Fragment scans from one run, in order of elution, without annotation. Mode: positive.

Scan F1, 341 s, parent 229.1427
211.1747 999
147.0909 463
129.1027 390
193.2010 130
111.1006 81
142.1138 74
141.1312 39

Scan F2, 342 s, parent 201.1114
129.0541 999
183.0599 990
111.0406 296
147.0607 75
101.1161 39

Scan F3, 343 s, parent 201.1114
129.0490 999
183.0900 999
111.0986 297
147.0960 74
101.0760 41

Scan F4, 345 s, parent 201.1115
129.0965 999
183.0987 975
111.0935 296
147.0542 65
101.1069 43

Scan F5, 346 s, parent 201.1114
129.0424 999
183.0866 969
111.0686 310
147.0472 80
101.0728 43

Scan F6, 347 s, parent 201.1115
129.0439 999
183.0767 999
111.0970 309
147.0708 75

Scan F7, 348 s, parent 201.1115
183.1089 999
129.0291 973
111.0847 302
147.0466 72
101.0964 48

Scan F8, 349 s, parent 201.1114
183.1085 999
129.0901 987
111.0840 297
147.0940 64
101.1211 43
155.0656 31

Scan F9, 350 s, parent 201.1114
183.0986 999
129.0569 898
111.0677 294
146.9800 77
101.1312 46

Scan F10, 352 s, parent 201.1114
183.0666 999
129.0420 954
111.1012 289
147.0782 60
101.1100 41

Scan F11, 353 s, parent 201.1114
183.0585 999
129.0426 980
111.0588 284
147.0532 68

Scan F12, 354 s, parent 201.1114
183.1094 999
129.0640 978
111.0797 310
147.0702 68
101.1369 47

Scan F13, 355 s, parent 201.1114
183.0902 999
129.0848 971
111.0782 318
147.0919 67

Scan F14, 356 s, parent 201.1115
129.0483 999
183.1098 992
111.1167 297
147.1787 78
101.1266 34
155.0374 30

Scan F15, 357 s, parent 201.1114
183.1034 999
129.0358 993
111.0486 299
147.0711 80
101.0651 34

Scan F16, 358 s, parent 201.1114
183.0754 999
129.0429 946
111.0955 309
147.0727 59
101.0960 38

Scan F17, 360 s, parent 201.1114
183.0875 999
129.0919 901
111.0786 289
147.0930 66

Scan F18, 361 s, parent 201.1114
129.0920 999
183.1050 971
111.1103 311
147.1366 63

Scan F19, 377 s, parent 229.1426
211.1571 999
147.0977 440
129.1029 351
193.1771 116
111.1122 85
142.1106 61
83.1151 59
141.1735 46

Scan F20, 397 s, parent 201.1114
183.1142 999
129.1018 997
111.1023 287
147.0745 68
101.1095 44
155.0671 30

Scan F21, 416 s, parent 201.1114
183.1160 999
129.1022 971
111.1094 306
147.1568 76
101.1305 46

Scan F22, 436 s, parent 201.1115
183.0764 999
129.0623 969
111.0911 296
147.0102 68
101.1208 40

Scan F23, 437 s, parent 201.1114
183.0842 999
129.0784 982
111.1338 298
147.0994 64
101.1071 37

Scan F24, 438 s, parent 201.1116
129.0816 999
183.1227 985
111.0924 268
147.1078 77
101.1178 39
155.0075 31

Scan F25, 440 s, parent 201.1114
183.1463 999
129.0889 998
111.1161 281
147.0534 76

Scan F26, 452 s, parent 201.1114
183.1284 999
129.1030 960
111.1128 296
147.0911 67
155.0448 49
101.0782 42

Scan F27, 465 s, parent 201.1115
183.0816 999
129.0453 886
111.0349 253
147.0587 72
155.0264 54
101.1047 38

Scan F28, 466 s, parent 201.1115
183.1154 999
129.0852 980
111.0635 288
147.0854 74
155.0315 48
101.0905 44
169.0926 33
165.2090 31

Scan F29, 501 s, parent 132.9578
89.0282 999
101.0539 557
87.1115 259
105.1159 154
88.1104 105
115.1064 98
90.0835 50

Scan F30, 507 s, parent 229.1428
211.1353 999
147.0837 456
129.1037 354
199.0799 144
193.1205 130
185.0520 90
111.1525 67
145.0700 52
141.1022 49
197.1436 39

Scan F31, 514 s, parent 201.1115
183.0968 999
129.0637 924
111.0950 271
155.0277 245
170.9966 78
147.0475 61
169.0284 58
101.1238 36
173.0593 34

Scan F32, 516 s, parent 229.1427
211.1549 999
147.0821 483
129.1018 381
193.1699 112
199.0695 74
111.0958 62
185.0662 47
141.1267 46
197.0128 37

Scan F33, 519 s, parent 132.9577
88.9758 999
101.0332 667
87.0891 266
105.0771 172
88.0698 82
115.1279 65
89.9929 59
97.0681 45

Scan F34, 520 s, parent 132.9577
88.9822 999
101.0329 691
87.0779 282
86.1221 237
105.0852 167
88.0774 82
90.1061 58
91.0472 34

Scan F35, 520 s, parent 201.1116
183.1066 999
129.0759 872
111.0892 262
155.0674 127
147.0807 79
169.1190 65
170.9893 62
101.1242 49

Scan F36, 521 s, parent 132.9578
88.9415 999
101.0236 688
87.0774 257
105.0745 174
115.0261 82
88.0384 81
90.0582 51
97.0999 41
91.0814 33

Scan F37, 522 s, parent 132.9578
88.9978 999
101.0693 701
105.0843 162
88.0669 74
90.0503 56
91.0963 39
97.0945 32

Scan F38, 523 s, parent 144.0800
112.1220 999
127.0800 620
126.0700 433
101.0336 134
100.1055 77
88.0375 74
115.1543 71
109.0517 50

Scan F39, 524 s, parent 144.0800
112.1465 999
127.0773 962
98.0772 585
117.1091 489
84.1054 299
99.0326 264
126.0517 205
101.0499 177
102.0711 87
118.1362 79

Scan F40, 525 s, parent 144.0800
127.0322 999
112.1090 508
117.0443 382
84.1158 222
116.0661 216
99.1125 161
101.1322 75
114.9837 57
135.0521 49
85.0931 35

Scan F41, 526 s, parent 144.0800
127.0730 999
117.1325 490
112.0282 327
99.0878 317
84.1103 173
102.0954 64
118.0758 60
111.0352 52
101.0337 49
129.0731 37

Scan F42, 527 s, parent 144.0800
127.0724 999
99.0787 332
117.1557 307
116.1123 158
118.1126 151
111.0688 83
112.1260 76
102.1396 47
88.0588 38
115.0262 38

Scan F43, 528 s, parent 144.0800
127.0371 999
117.1402 567
112.0529 281
116.1240 135
85.1084 84
59.0751 39

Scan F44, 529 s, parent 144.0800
127.1327 999
117.1235 288
98.1163 171
112.1428 137
101.0535 110
116.1529 105
100.0685 85
84.0697 59
126.1043 38
111.0743 33

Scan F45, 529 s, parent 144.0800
127.1178 999
126.0709 118
101.0898 82
85.0773 30

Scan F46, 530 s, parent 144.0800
127.0638 999
117.1307 223
99.0633 201
98.0742 137
126.1159 70
101.0174 55
129.0375 46

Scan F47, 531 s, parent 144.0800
127.0433 999
112.0518 511
99.0749 399
116.1232 84
99.9620 70
100.8717 48
85.0525 47

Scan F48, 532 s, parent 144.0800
126.9793 999
112.1431 268
99.0138 239
117.1602 237
101.0373 31

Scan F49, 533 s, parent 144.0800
127.0915 999
99.1141 397
112.1287 356
101.1237 87
115.1479 50
118.1595 41

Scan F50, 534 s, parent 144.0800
127.0071 999
99.0415 306
112.0790 255
98.1254 222
126.0554 173
116.0975 73
85.0836 67
102.0349 61
101.0994 40

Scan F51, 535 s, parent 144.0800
99.1313 999
112.1298 764
116.1496 409
111.1156 178
101.1102 155
115.0269 60
102.0867 53
69.0865 53
112.9055 52

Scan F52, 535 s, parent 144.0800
127.0912 999
99.0491 275
112.1214 207

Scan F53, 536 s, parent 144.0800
127.0352 999
112.0913 252
98.0415 139
126.1408 100
101.0536 69
111.1289 47
102.0919 39
85.0150 37

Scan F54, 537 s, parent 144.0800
127.0850 999
99.0616 279
126.1161 81
117.1049 71
116.1568 62
111.1393 49
101.0634 47

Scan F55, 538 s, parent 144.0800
127.0791 999
112.1178 314
99.0975 278
126.1135 145
115.1227 39
101.1003 38

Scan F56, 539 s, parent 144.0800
127.0298 999
99.0282 321
112.0311 266
98.0725 188
126.0733 87
117.1447 49
116.0970 38
88.1109 31

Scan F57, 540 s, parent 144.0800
127.0575 999
99.0988 294
112.0608 284
126.1303 102
88.1063 49
101.0439 48
117.1533 43
111.0898 31

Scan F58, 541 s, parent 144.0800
127.0583 999
112.1078 328
99.0692 253
98.1093 206
126.0962 160
101.0733 75
85.0584 34
117.1316 32
111.1527 32

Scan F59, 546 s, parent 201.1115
183.0969 999
129.0768 911
111.0695 242
169.0218 98
147.1634 65
173.0663 62
155.0929 56
171.0309 40
101.0533 36
186.1515 31

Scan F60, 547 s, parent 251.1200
223.0183 999
219.0060 197
233.1838 111
204.9868 93
207.0379 48
191.0777 47
236.9864 35
209.1254 32

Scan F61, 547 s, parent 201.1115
183.1195 999
129.0552 949
111.0686 268
169.0375 94
147.1252 63
155.0823 63
170.9138 49
173.0945 43
101.1035 35
157.0229 31

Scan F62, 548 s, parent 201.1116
183.0437 999
129.0250 866
111.0938 271
168.9997 91
147.0218 71
155.1380 68
171.0846 43
173.0527 41
157.0027 35

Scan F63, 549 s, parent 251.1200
223.0011 999
219.0027 188
233.1443 121
205.1038 85
207.0331 66
191.0334 45
209.1135 32

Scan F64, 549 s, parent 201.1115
183.1022 999
129.0327 817
111.1000 256
168.9864 80
147.0532 76
155.0800 63
173.2057 42
171.1136 35
157.0188 34
101.1336 33

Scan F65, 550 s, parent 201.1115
183.0490 999
129.0564 881
111.0644 254
155.0505 89
147.0636 67
168.9987 58
101.1243 46
171.0072 46
173.0406 37

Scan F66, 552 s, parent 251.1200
223.0374 999
219.0037 241
233.1426 113
204.9858 92
207.1284 49
191.0803 37
209.0340 36

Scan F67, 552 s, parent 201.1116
183.1524 999
129.1016 860
111.1525 293
169.0717 99
147.0542 75
155.0851 71
171.0592 62
173.0760 39
101.1276 36
157.1655 35

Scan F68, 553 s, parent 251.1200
222.9858 999
218.9832 214
233.1358 116
205.0337 80
206.9840 50
191.0204 44
209.0011 35

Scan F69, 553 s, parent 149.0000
121.0129 999
117.0088 298
119.0829 51
131.0550 41

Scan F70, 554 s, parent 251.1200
222.9952 999
218.9641 218
233.1314 116
205.0541 97
207.0889 56
190.9841 50
209.1202 36

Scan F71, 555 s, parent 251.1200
223.0248 999
218.9805 200
233.0967 121
205.0073 113
207.0739 57
209.0189 56
190.9845 41

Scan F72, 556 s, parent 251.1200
223.0047 999
218.9635 206
233.0923 131
205.0397 120
206.9630 69
190.9368 57
209.0459 51

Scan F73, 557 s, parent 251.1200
223.0043 999
218.9778 216
233.0638 147
204.9819 121
207.0179 63
190.9572 50
208.9909 47
178.8925 33

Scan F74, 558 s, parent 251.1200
223.0614 999
219.0139 218
233.1122 125
205.0417 105
207.0630 55
209.0385 52
191.0880 45

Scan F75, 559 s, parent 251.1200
223.0263 999
219.0380 183
233.1008 114
205.0233 111
207.0228 56
191.0209 50
209.1427 41
237.0414 33

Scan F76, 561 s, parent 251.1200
223.0036 999
219.0327 169
233.1148 110
205.0093 86
207.0288 68
191.0456 45
209.0054 36

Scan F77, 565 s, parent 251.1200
223.0640 999
219.0716 172
233.1506 101
205.1084 81
207.0803 81
191.0527 60
209.0603 46

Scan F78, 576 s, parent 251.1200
223.0226 999
218.9767 147
233.1006 100
207.0523 63
204.9438 62
190.9559 44

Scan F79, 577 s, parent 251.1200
223.0575 999
219.0574 156
233.2526 118
191.0259 56
204.9626 53
207.0509 50
209.1594 44

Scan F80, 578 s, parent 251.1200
223.0182 999
219.0061 144
233.1188 104
207.0405 56
205.0850 51
191.0771 50
209.0898 37

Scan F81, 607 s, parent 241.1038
209.1561 999
223.1459 969
213.0663 473
181.1642 295
195.1107 261
132.1660 244
205.2120 235
197.1290 232
131.1328 223
222.2263 202

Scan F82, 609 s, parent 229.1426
211.1533 999
147.0600 452
129.1024 356
197.1250 88
193.0997 88
83.1086 60
201.0654 38
187.2217 34
141.1812 34
186.1359 33

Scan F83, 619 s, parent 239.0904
179.0754 999
221.0729 816
193.0826 570
131.1531 70

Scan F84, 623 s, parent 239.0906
179.0884 999
221.0719 820
193.0901 540
131.1487 114
207.0421 34

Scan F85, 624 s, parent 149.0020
121.0304 999
117.0144 229
107.0813 112
93.0697 45
131.0881 43

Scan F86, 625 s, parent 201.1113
183.0692 999
129.0798 852
111.0870 291
169.0448 94
173.1226 66
147.1232 60
184.0562 44
155.1244 39
159.1569 38
145.0898 32

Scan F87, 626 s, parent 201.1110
183.0868 999
129.0582 875
111.1019 295
173.1075 78
147.0423 63
169.0494 62
159.1596 36
145.1363 36
165.1775 31
155.1351 30

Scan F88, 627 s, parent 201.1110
183.1172 999
129.0744 899
111.0597 309
147.1224 88
173.0927 73
169.1069 54
145.0632 39
184.1182 38
155.1717 33
159.1043 33

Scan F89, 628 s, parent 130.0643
84.0953 999
102.1425 348
74.1061 157
87.0006 144
112.1333 106
85.0644 87
98.0655 66
86.0389 65
111.0818 36
101.0525 31

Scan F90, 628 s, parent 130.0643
84.1011 999
102.0356 343
111.9827 199
87.0960 137
98.1175 70
103.0755 37

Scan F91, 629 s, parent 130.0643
84.0652 999
102.1078 298
87.0511 176
112.1009 138
88.0912 124
85.1125 96
86.1114 96
98.0642 65

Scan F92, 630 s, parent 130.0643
102.0971 999
87.0151 484
113.1533 210
86.0475 182
99.1198 167
85.0648 112
103.1130 111
57.9598 96
91.1067 39
77.1076 38

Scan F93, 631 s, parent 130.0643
84.0424 999
87.0663 262
74.0421 142
113.1197 141
86.1004 90
99.0451 74
85.0905 59
55.9442 31
95.0934 30

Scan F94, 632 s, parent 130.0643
84.1027 999
112.0855 199
87.1110 163
86.0742 105
99.1149 45

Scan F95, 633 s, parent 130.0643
84.0826 999
102.0948 297
112.1416 235
87.0595 229
113.0902 117
85.0491 96
99.1210 94
98.1145 66
103.1176 32

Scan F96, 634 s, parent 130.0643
84.1197 999
87.0782 201
112.1186 136
88.1205 121
103.1185 63
91.0891 39

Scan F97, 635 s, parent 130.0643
84.0807 999
87.0386 278
112.1433 188
113.0868 168
86.0715 127
85.0618 92
101.0543 40

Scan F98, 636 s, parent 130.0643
102.0484 999
87.0464 599
112.1537 386
99.1147 290
74.0644 275
86.0339 241
113.1406 226
98.1169 134
95.0900 95
97.0077 55

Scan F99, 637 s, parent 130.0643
87.0458 999
86.1103 472
85.0972 170
97.1144 154
99.0653 115
101.1180 60

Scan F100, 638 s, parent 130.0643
84.0613 999
102.1337 368
86.9677 206
113.1396 107
88.1105 93
86.0888 64
101.1257 60
99.1178 34
121.0732 33

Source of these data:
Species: Homo sapiens
Instrument: LTQ Orbitrap Velos (Thermo Scientific)
Study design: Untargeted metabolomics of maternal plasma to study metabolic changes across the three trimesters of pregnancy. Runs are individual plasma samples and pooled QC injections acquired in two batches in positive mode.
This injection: material: maternal plasma
Title: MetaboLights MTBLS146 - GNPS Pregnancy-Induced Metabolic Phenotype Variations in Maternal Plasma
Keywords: Homo sapiens
Repository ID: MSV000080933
